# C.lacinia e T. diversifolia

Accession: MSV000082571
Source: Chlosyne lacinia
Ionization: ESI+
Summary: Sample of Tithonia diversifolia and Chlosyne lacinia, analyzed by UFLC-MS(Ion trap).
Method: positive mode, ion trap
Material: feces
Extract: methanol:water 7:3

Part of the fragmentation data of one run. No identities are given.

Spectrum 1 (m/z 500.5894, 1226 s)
145.1508|41, 159.1530|20, 163.1307|52, 175.2025|31, 203.2398|100, 215.2542|100, 247.2768|24, 285.3297|87, 303.3756|52, 437.2107|34

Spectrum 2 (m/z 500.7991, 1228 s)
187.1648|23, 189.1683|36, 201.2271|37, 215.2674|27, 219.2354|12, 285.3154|100, 295.3360|10, 303.3436|20, 333.3987|18, 369.3358|14

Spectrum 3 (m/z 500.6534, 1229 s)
145.1790|6, 159.1706|5, 161.1221|5, 189.1875|15, 201.2287|19, 203.2263|5, 233.2314|6, 243.2477|6, 285.3334|100, 303.3466|8

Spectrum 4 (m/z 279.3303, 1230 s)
149.0977|52, 167.0692|9, 191.1186|4, 201.1678|20, 204.9303|24, 205.1237|8, 219.1283|100, 223.0572|2, 242.1482|3

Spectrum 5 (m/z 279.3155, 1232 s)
149.1215|62, 179.1482|6, 181.1797|2, 201.1602|13, 204.8745|2, 205.1659|13, 219.1354|100, 223.2732|2, 233.2117|1, 261.2314|8

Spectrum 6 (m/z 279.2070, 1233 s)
149.1162|70, 173.0234|6, 175.1170|5, 183.0545|6, 191.0648|4, 201.0815|21, 205.1677|15, 218.8045|4, 219.1326|100, 223.1900|5

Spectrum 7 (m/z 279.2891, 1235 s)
141.1795|4, 149.1262|44, 167.0780|5, 182.2108|2, 201.1567|11, 205.1635|18, 219.1205|100, 223.0862|3, 224.1484|5, 243.2419|3

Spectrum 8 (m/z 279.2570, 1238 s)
149.1049|100, 167.0844|1, 201.1337|9, 204.9990|24, 205.1848|8, 219.1681|86, 233.1482|4, 238.9605|2, 255.9906|2, 258.1481|3

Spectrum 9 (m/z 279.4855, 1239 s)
149.1271|50, 167.0854|1, 183.1485|1, 191.0858|2, 201.1248|9, 205.0984|11, 215.1483|4, 219.1271|100, 243.0228|1, 261.2102|4

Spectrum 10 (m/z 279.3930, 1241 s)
149.1148|80, 173.1061|12, 191.1485|3, 201.0937|10, 205.1218|28, 219.1738|100, 237.2329|2, 242.1802|1, 243.2733|5, 260.2108|2

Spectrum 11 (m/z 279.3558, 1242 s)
149.1019|67, 191.2109|3, 193.1172|3, 201.1551|15, 203.1784|1, 205.1150|33, 215.1788|1, 219.1043|100

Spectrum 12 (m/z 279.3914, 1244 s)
135.1170|3, 149.1433|41, 201.1027|10, 205.0691|20, 219.1126|100, 220.1732|2, 223.2414|1, 235.1167|3, 259.1169|2, 261.3059|3

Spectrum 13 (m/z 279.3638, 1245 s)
149.1257|37, 167.0784|10, 173.2085|3, 201.1699|13, 204.2431|4, 204.8619|8, 205.1670|22, 219.1273|100, 237.1482|6, 250.9918|3

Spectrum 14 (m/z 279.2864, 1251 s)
149.1120|58, 201.0857|36, 205.0875|26, 205.2559|7, 215.2108|6, 219.1459|100, 237.9921|5, 240.2113|2, 263.0540|2, 264.1478|3

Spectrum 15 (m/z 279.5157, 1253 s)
149.0980|42, 159.0230|1, 173.0542|3, 187.0858|2, 201.1117|20, 204.1168|2, 205.1540|16, 219.1366|100, 242.1166|2, 270.7422|3

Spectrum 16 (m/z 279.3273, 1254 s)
149.1421|42, 166.9917|3, 201.1458|22, 205.1292|47, 209.1795|1, 219.1147|100, 237.1170|4, 255.8981|1, 261.1797|3

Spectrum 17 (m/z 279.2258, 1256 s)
149.1435|67, 191.1209|3, 200.0847|2, 201.1273|18, 205.1476|28, 215.1482|2, 219.1637|100, 233.0864|2, 256.0854|2, 261.1816|5

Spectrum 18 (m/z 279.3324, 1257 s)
133.1170|2, 149.1604|40, 181.1797|2, 193.2104|2, 201.0951|18, 205.1346|22, 219.1365|100, 229.2798|2, 247.2107|8, 256.0235|2

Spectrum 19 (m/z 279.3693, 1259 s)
149.1552|32, 193.2415|1, 195.1793|2, 201.1691|8, 204.7691|2, 205.1313|19, 211.0279|3, 211.2270|1, 219.1005|100, 238.0857|2

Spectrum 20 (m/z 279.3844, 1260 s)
149.0789|50, 165.2103|3, 201.1154|12, 205.1350|22, 219.1124|100, 223.1635|4, 243.1171|3, 247.2722|1, 263.1482|4

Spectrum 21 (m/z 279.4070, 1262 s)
109.1481|3, 121.1476|1, 149.1088|33, 167.0540|2, 201.0900|22, 205.1439|22, 219.1401|100, 222.8669|2, 261.2599|4

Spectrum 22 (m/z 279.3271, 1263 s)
149.1245|39, 159.1169|1, 169.0545|3, 175.1794|3, 191.1795|3, 201.0438|12, 205.1405|27, 219.1221|100, 250.9921|4

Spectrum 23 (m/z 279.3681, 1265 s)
149.1443|33, 167.0857|3, 173.0665|2, 191.1480|2, 201.1207|14, 205.1232|23, 210.2106|3, 219.1191|100, 233.1215|2, 261.2947|2

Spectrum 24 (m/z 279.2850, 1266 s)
149.1430|41, 164.1483|2, 173.1483|2, 181.1482|2, 201.1337|25, 204.8217|5, 205.1323|16, 215.0543|3, 219.1566|100, 243.2417|2

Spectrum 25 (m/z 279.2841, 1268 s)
149.1413|80, 167.1170|5, 191.1576|9, 201.1299|31, 205.0861|18, 219.1195|100, 219.2554|9, 222.9637|3, 236.2108|8, 261.0230|4

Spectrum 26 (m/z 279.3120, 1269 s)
149.1861|35, 173.1170|5, 187.2417|2, 191.1482|3, 201.0880|13, 205.0996|11, 219.1460|100, 222.2314|7, 233.2104|3, 261.0544|5

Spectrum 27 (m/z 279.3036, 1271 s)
149.1627|62, 180.1483|2, 201.2038|12, 205.1351|21, 219.1142|100, 220.0860|1, 231.2730|5, 233.0859|2

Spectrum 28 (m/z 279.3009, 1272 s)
149.1243|100, 199.2421|3, 201.1312|10, 205.1184|27, 219.1301|93, 223.1893|4, 236.9914|1, 242.0242|11

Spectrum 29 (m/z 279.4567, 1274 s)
149.0892|57, 191.0856|2, 201.1071|19, 205.1128|37, 219.1027|100, 237.9298|2

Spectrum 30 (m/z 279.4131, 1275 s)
149.1461|36, 201.1618|24, 205.1448|20, 219.1468|100, 220.0895|2, 221.1796|2, 223.1934|2, 237.2421|4, 243.1373|4, 261.3117|2

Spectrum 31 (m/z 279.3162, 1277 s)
149.1393|42, 165.1483|3, 201.1652|14, 204.7729|1, 205.1492|9, 219.1331|100, 242.1172|2, 261.2884|5

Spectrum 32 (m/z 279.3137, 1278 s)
149.1077|34, 163.1794|2, 201.1301|12, 205.1461|28, 211.0231|3, 219.1327|100, 223.1614|5, 238.9300|2, 261.0510|3, 261.2523|3

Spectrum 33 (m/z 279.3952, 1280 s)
149.1259|52, 173.0526|3, 191.1811|5, 201.1032|6, 205.1391|21, 209.1798|4, 219.1254|100, 233.1169|1, 238.2418|3

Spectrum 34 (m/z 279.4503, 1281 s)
149.1233|28, 201.1478|17, 205.0255|9, 205.1899|5, 209.2104|1, 219.1406|100, 223.1796|2, 243.2983|2, 260.3199|3

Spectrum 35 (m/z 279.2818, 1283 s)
149.0958|69, 201.1143|34, 204.2421|2, 205.1379|30, 219.0938|100, 224.9919|1, 233.1220|4, 261.0856|3

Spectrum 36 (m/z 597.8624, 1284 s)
381.3660|1, 399.4237|7, 417.4221|100, 435.4627|29, 435.8864|3, 436.2848|2, 436.8984|3, 561.4918|1, 596.1976|4

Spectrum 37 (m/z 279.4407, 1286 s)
149.1526|54, 191.1060|2, 197.1792|3, 201.0913|12, 205.1700|10, 219.1562|100, 223.0851|1

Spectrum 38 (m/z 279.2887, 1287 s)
144.9922|2, 149.1190|35, 162.9922|2, 189.1796|1, 201.0521|17, 204.8671|2, 205.1208|21, 215.1483|4, 219.1185|100

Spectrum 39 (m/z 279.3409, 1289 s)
149.1318|56, 173.1482|2, 201.1069|28, 205.1567|29, 219.1356|100, 243.2137|4, 251.2420|1, 261.2819|5

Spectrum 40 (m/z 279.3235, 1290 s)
149.0969|43, 191.0857|2, 201.1320|39, 205.1568|23, 219.1347|100, 232.2731|2, 247.2735|1, 261.2642|3, 269.2733|3

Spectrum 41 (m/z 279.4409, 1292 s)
149.1653|31, 167.1232|6, 201.0907|15, 202.2106|3, 204.7605|2, 205.1081|15, 208.0865|2, 217.1794|2, 219.1640|100, 261.2180|2

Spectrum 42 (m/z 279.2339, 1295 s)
149.0872|70, 201.0880|14, 203.9605|1, 205.1407|38, 218.7752|4, 219.0904|100, 243.2421|5, 250.3044|6, 255.9920|2, 261.2105|2

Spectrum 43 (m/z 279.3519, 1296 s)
149.1463|46, 157.1791|2, 159.0539|3, 173.1692|5, 191.0233|2, 201.1098|22, 205.1378|18, 219.1281|100, 237.2206|4, 261.2733|4

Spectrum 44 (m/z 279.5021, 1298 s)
149.1083|36, 201.1061|11, 205.1392|19, 219.1074|100, 238.1819|2

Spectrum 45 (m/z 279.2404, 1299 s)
149.0939|92, 173.1795|10, 187.2105|4, 191.0859|4, 201.1221|25, 204.7645|4, 205.1435|45, 219.1511|100, 223.1815|6, 261.2787|15

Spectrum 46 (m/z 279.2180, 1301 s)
149.1452|54, 164.1167|4, 191.0884|4, 201.1178|14, 205.1236|35, 219.1408|100, 222.2764|1, 223.2020|9, 243.1786|4, 261.1811|6

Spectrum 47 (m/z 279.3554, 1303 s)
149.1214|56, 173.1305|2, 201.1079|17, 205.0216|18, 205.1958|5, 205.9525|4, 210.9292|2, 219.1364|100, 263.1796|2, 275.8359|2

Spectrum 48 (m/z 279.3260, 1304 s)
149.0853|48, 201.1172|29, 205.0455|20, 219.0983|100

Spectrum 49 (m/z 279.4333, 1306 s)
149.1433|44, 165.2105|5, 171.1790|1, 191.1796|2, 201.0977|21, 205.1633|24, 219.0993|100, 220.0247|2

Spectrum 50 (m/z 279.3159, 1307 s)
121.0232|5, 149.1305|52, 173.1923|3, 201.1517|17, 205.1585|20, 219.1333|100, 247.1484|3, 261.1481|3

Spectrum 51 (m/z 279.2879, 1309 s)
131.1478|1, 149.1385|36, 191.1954|1, 201.1185|24, 205.1478|28, 219.1083|100, 264.2423|1, 268.8349|3

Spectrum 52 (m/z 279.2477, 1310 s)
149.1212|79, 201.0654|18, 205.1646|30, 219.1209|100, 243.1798|7

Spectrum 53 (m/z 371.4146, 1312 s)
147.1932|100, 181.0230|8, 241.2311|57, 259.2192|44, 283.2421|10, 309.2420|9, 336.3045|8, 337.3360|13, 353.3108|19, 355.1897|16

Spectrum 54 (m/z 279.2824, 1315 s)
133.1168|3, 149.0916|77, 181.1795|4, 201.1470|17, 205.1636|18, 216.1793|3, 219.1232|100, 237.2417|7, 238.8977|2, 262.2107|2

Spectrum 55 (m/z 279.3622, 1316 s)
149.0990|27, 201.0965|22, 205.1151|21, 219.1340|100, 243.2422|3, 261.2101|1

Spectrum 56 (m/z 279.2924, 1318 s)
149.1284|66, 179.0858|3, 201.0919|31, 205.1685|20, 219.0930|100, 222.9007|2, 223.1592|3, 233.1169|3, 243.2103|1, 261.0948|5

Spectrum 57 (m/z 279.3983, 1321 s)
149.1160|45, 191.0564|4, 201.1408|17, 204.2107|4, 205.1379|22, 219.1199|100, 220.1797|2, 223.1170|5, 241.2422|1

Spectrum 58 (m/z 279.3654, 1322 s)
121.1470|5, 149.1017|37, 200.1169|3, 201.1217|16, 205.1443|31, 208.2420|2, 219.1190|100, 220.0854|3, 233.0234|4, 243.2108|1

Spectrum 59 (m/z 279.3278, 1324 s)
149.1238|47, 190.9936|2, 201.1468|23, 205.1552|46, 219.1181|100, 223.0297|3, 231.0857|5, 243.0857|6, 261.3046|2

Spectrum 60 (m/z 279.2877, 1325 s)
149.0754|29, 191.0541|2, 201.1635|16, 205.0388|18, 205.2538|3, 219.1033|100, 221.1479|1, 223.1482|4, 243.1536|5, 273.7750|1

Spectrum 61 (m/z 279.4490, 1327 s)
109.1166|2, 139.1171|3, 149.1521|54, 173.1796|2, 201.1052|18, 205.0517|25, 205.2418|10, 219.1502|100, 223.0855|3, 233.0853|2

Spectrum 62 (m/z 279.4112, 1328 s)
149.1175|42, 191.1171|2, 201.0998|21, 205.1320|21, 219.1405|100, 220.0543|3, 223.1482|3, 261.1487|3

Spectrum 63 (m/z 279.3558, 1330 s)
149.0623|41, 201.1171|28, 205.1174|17, 215.2108|4, 219.1349|100, 220.0543|4, 247.0550|4, 261.2433|6

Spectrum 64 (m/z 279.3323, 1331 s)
149.0974|30, 167.1426|4, 191.1740|4, 201.1142|17, 205.0678|13, 205.1670|2, 219.1022|100, 261.2236|3, 263.0857|2, 264.2106|2

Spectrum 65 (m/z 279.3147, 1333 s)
149.0950|77, 165.1793|6, 190.9987|3, 201.1794|22, 205.1161|9, 215.1171|2, 219.1228|100, 222.1793|3, 223.1170|4, 261.2108|4

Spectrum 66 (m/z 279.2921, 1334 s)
149.1210|49, 173.0545|4, 194.1796|3, 201.1345|25, 205.0763|19, 219.1430|100, 223.1801|2, 243.1172|1, 264.2729|3

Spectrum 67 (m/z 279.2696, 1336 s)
149.1268|50, 159.1795|2, 191.0856|6, 201.2026|20, 203.1169|8, 205.1135|27, 217.1169|3, 219.1021|100, 221.1797|2, 222.9639|2

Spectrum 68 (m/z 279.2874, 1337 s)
133.0545|4, 149.1394|69, 167.1169|4, 201.1942|10, 205.1799|42, 215.0544|7, 219.1055|100, 221.1171|7, 223.1855|9, 261.1015|9

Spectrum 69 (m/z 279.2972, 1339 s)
149.1364|62, 191.1170|3, 193.2409|5, 201.1283|15, 205.1579|35, 219.0879|100, 233.0849|1, 238.0765|7, 243.2105|2, 263.2716|2

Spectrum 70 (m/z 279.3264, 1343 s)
149.1580|86, 201.1226|12, 205.1369|62, 219.1341|100, 220.0861|7, 221.0231|7, 222.2544|8, 223.2185|12, 243.3047|12, 261.1793|8

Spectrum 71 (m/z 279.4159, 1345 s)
149.1184|30, 201.1535|8, 205.1540|27, 219.1103|100, 223.1529|2, 233.2109|1, 261.2733|1

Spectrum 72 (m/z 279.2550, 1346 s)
149.1534|35, 163.0857|6, 201.1061|15, 205.0738|22, 219.1017|100, 220.2180|3, 222.2748|5, 233.1481|2, 242.3046|2, 243.2420|2

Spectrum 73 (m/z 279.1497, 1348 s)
149.1014|53, 164.2106|7, 201.1255|36, 204.7733|5, 205.0858|10, 205.2563|3, 215.0541|5, 219.1632|100, 233.2416|4

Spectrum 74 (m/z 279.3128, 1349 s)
149.0985|65, 167.1483|10, 201.1348|37, 204.9310|8, 205.2112|50, 219.1388|100, 220.2419|7, 222.1152|12, 223.0231|7, 261.0860|3

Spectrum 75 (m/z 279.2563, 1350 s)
149.0947|45, 201.0592|16, 204.9431|4, 205.1719|9, 219.1285|100, 220.1801|8, 222.0530|2, 222.2805|2, 222.8980|4, 260.1792|5

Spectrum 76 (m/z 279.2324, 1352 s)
149.1242|56, 172.8979|2, 173.1834|2, 191.0153|5, 201.1516|20, 205.1554|19, 219.1221|100, 219.2718|11, 222.1858|3, 243.3047|3

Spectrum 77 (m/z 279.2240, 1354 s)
149.1118|44, 191.0541|3, 200.9325|1, 205.1367|24, 219.1441|100, 225.1483|2, 243.2422|3, 250.8979|1

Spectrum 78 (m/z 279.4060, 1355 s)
119.1480|1, 149.1438|22, 193.0236|2, 201.0994|16, 205.1171|25, 205.2375|2, 207.2107|2, 219.1147|100, 220.2679|3, 263.1796|1

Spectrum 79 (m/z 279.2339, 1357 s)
149.0969|33, 191.1170|5, 201.0331|8, 201.2022|2, 204.9137|24, 205.1381|20, 219.1245|100, 222.1765|5, 223.1556|3

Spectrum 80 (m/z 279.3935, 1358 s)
149.1469|39, 201.1439|12, 204.8118|2, 205.1158|13, 215.2734|1, 219.1689|100, 220.2727|2, 250.9620|1

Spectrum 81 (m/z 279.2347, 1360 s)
149.1188|70, 191.0898|12, 197.0546|3, 201.0961|33, 205.0934|31, 215.2424|3, 219.1801|100, 223.1163|3, 233.0221|2, 261.1725|9

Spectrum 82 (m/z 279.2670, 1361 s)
117.1482|3, 149.1090|32, 172.1324|2, 189.1796|1, 201.0544|3, 205.1252|16, 219.1374|100, 260.2731|3, 261.1382|3, 261.8044|4

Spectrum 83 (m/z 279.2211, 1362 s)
149.1417|69, 193.1171|8, 201.0972|37, 205.1576|46, 219.1146|100, 223.1169|3, 232.0856|8, 243.2084|1

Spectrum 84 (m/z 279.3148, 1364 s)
149.1063|37, 149.8127|3, 180.2104|2, 201.1793|6, 205.1288|23, 219.0945|100, 222.1797|2, 237.1795|2, 249.2108|3, 261.2679|4

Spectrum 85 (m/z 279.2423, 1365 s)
108.1171|2, 149.1205|32, 191.1170|3, 201.1385|11, 205.1540|21, 219.1550|100, 260.1502|2

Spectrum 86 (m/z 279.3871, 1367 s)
149.1199|30, 191.1168|3, 201.2337|4, 205.0713|14, 215.1795|3, 219.1128|100, 261.1479|4

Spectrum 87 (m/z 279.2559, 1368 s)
149.1110|42, 167.1509|8, 173.2212|8, 201.0780|22, 205.1273|25, 219.1280|100, 219.8046|5, 232.1789|2, 236.2426|4, 258.7735|5

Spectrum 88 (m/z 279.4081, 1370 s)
149.1277|60, 201.1267|16, 205.1338|16, 219.1325|100, 243.2420|5

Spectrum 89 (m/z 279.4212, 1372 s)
122.9297|2, 149.1058|32, 167.1163|2, 191.1169|3, 201.1741|13, 205.1120|20, 215.0873|2, 219.1395|100, 223.1377|2

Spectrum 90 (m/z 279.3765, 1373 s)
149.1345|60, 191.1495|1, 201.1744|20, 205.1408|36, 219.1173|100, 219.8996|1, 222.1165|2, 243.1790|2

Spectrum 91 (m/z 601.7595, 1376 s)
601.4586|100, 601.6501|12

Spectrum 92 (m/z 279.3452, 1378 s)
149.1329|36, 167.1167|2, 201.1237|10, 205.1774|20, 219.1253|100, 220.9921|4, 222.2101|2, 235.1177|2, 238.0546|4

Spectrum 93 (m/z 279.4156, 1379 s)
149.1289|43, 167.1298|5, 173.0823|3, 190.8040|2, 201.1216|15, 205.1636|17, 219.1231|100, 220.0854|2

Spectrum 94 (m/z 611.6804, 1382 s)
611.3990|100, 611.5658|14

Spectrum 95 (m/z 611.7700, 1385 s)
611.4066|100, 611.5810|12

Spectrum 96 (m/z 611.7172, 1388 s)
611.4220|100, 611.5941|11

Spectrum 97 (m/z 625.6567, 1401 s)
625.3858|100, 625.5761|11

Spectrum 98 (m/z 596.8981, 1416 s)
221.1174|6, 259.2734|2, 275.2105|4, 277.3046|6, 317.2747|2, 399.3839|100, 561.4939|4, 579.0239|9, 579.4847|13, 595.3578|4

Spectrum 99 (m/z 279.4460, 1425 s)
149.1460|48, 201.2042|8, 205.1487|39, 219.1105|100, 220.1479|7, 237.0854|7

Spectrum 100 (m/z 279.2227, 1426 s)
149.1530|39, 165.1797|2, 173.1824|3, 201.0959|20, 205.1094|13, 219.1121|100, 223.1648|3, 261.2737|3, 262.2417|1

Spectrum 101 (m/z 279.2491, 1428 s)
121.1481|5, 131.1480|1, 149.1195|43, 201.0880|19, 205.1217|35, 207.1481|3, 219.1493|100, 223.1643|2, 233.2109|5, 242.1797|1

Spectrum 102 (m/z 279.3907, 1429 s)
149.1411|40, 201.1537|15, 205.1526|29, 215.1795|2, 219.1165|100, 223.1137|5, 236.2108|2, 243.2734|2, 261.2599|6

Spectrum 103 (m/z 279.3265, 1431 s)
149.1165|47, 163.2108|3, 201.1103|24, 205.0772|16, 219.1240|100, 233.1170|3, 251.2428|5, 262.0228|2

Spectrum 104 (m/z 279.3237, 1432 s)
139.1165|2, 149.0827|54, 193.1788|2, 201.0944|16, 202.0855|3, 205.1444|38, 219.1443|100, 223.0856|8, 243.2420|4, 261.2730|3

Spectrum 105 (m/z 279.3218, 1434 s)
139.1796|5, 149.0903|40, 153.1794|6, 154.1480|3, 201.0582|17, 205.1217|31, 217.2420|3, 219.1405|100, 221.0858|3, 243.0545|2

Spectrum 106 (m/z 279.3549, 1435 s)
149.1297|62, 157.1169|5, 159.0854|3, 167.0860|2, 189.1795|6, 201.1514|12, 204.8063|3, 205.1369|29, 213.9609|2, 219.1343|100

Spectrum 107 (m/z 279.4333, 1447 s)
149.0969|52, 167.0544|5, 201.1143|23, 205.0824|49, 215.0849|1, 219.0984|100, 223.1801|4, 233.1166|7, 245.0860|3, 251.2258|3

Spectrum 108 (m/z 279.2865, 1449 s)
115.1128|2, 149.1260|38, 175.1796|3, 201.1319|26, 205.1458|36, 205.9636|3, 219.1009|100, 220.1751|5, 234.2414|3, 261.3046|4

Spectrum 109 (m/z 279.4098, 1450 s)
149.0771|39, 201.1223|14, 202.0857|2, 205.0828|15, 215.1167|2, 219.1360|100, 220.1486|3, 233.1693|3, 243.2102|2, 261.2027|3

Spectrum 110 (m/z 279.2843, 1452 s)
149.1451|79, 162.1480|2, 201.1240|18, 204.9162|6, 205.1777|26, 219.1125|100, 220.0599|4, 237.3015|7, 262.0231|4, 264.3044|6

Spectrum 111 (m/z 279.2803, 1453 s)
149.1476|54, 194.1167|1, 201.1701|30, 205.1506|50, 206.8043|5, 219.1002|100, 223.0873|6, 237.1171|6, 237.9919|7, 243.2107|17

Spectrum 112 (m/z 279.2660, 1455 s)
149.1318|49, 173.0853|4, 191.1796|2, 201.1638|13, 205.1856|13, 219.1266|100, 261.1689|10

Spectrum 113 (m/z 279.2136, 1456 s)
149.1333|57, 173.1357|4, 201.1436|12, 205.0967|20, 216.2419|6, 219.0869|100, 236.9296|3, 241.1796|11, 261.1796|2, 262.2736|2

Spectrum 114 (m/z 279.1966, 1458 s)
149.1369|53, 167.1453|6, 173.0851|2, 183.1169|2, 201.1442|6, 205.0982|26, 219.1198|100, 232.1482|2, 250.1795|2, 261.0546|4

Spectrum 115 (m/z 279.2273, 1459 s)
149.1311|53, 201.0916|16, 204.1801|2, 205.1805|38, 215.2107|3, 219.1118|100, 255.8815|3, 261.2108|7

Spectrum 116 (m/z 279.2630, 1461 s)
149.0903|67, 201.1591|7, 204.7867|16, 205.1320|30, 217.0859|4, 219.0901|100, 232.7419|5, 234.2107|6, 237.2416|2, 249.2422|2

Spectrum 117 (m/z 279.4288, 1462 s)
110.1483|2, 149.1606|35, 187.2319|4, 201.1028|20, 205.1362|27, 207.1792|3, 219.1175|100, 243.1795|1, 256.8683|1, 261.2144|4

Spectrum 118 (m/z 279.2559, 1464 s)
149.1098|44, 187.1076|4, 201.1096|33, 205.1641|20, 217.1482|3, 219.1623|100, 220.1796|1, 243.2426|1, 261.1483|1
